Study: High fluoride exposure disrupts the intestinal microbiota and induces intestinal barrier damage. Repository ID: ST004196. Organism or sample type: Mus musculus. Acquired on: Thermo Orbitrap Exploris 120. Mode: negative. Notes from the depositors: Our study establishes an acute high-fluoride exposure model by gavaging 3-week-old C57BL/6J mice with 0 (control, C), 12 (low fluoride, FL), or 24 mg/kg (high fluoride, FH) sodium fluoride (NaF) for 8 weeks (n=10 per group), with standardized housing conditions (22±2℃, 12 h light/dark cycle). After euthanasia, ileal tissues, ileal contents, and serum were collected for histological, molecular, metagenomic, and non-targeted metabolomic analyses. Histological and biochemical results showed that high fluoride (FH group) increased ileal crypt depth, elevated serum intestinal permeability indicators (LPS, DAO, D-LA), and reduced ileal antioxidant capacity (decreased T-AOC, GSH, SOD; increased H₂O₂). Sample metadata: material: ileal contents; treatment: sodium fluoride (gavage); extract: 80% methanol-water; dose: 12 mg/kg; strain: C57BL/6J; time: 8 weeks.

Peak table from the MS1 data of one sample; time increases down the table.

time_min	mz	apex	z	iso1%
6.45	451.2721	4.9e5	1	42
6.45	682.4704	3.7e5	-	-
6.45	192.9285	3.6e5	-	-
6.45	716.5956	3.2e5	-	-
6.45	116.9314	7.3e5	-	-
6.46	410.2724	1.9e6	1	27
6.46	351.2019	2.8e6	1	21
6.46	510.1977	1.3e6	1	40
6.46	305.1966	3.5e5	-	-
6.46	446.2493	3.4e5	1	37
6.47	537.3193	1.3e6	1	28
6.47	155.8653	5.5e5	-	-
6.47	619.2781	1.6e6	1	46
6.47	363.2019	1.6e6	1	24
6.49	847.6664	4.6e5	1	44
6.49	455.3152	3.7e5	1	37
6.49	339.2143	5.7e5	1	19
6.49	723.3402	4.3e5	-	-
6.50	371.1521	2.3e6	1	23
6.50	662.4716	4.2e5	1	33
6.51	338.2694	9.8e5	1	22
6.51	402.3004	5.5e5	1	35
6.51	438.1946	4.1e5	1	34
6.51	144.9311	3.7e5	-	-
6.51	553.1192	3.4e5	1	33
6.51	453.1942	1.5e6	1	37
6.51	473.3262	8.3e5	1	29
6.52	285.2430	2.4e6	1	19
6.52	385.1678	6.3e5	1	18
6.52	574.2262	5.5e5	1	36
6.52	474.3007	1.2e6	1	39
6.52	564.3433	5.1e5	1	31
6.53	566.2550	4.3e5	-	-
6.55	102.9376	6.7e5	-	-
6.55	680.4547	4.5e5	-	-
6.55	467.3320	7.9e5	-	-
6.55	497.2930	4.6e5	-	-
6.55	495.3289	4.4e5	1	29
6.56	488.0737	1.4e6	1	30
6.56	327.1263	1.1e6	1	25
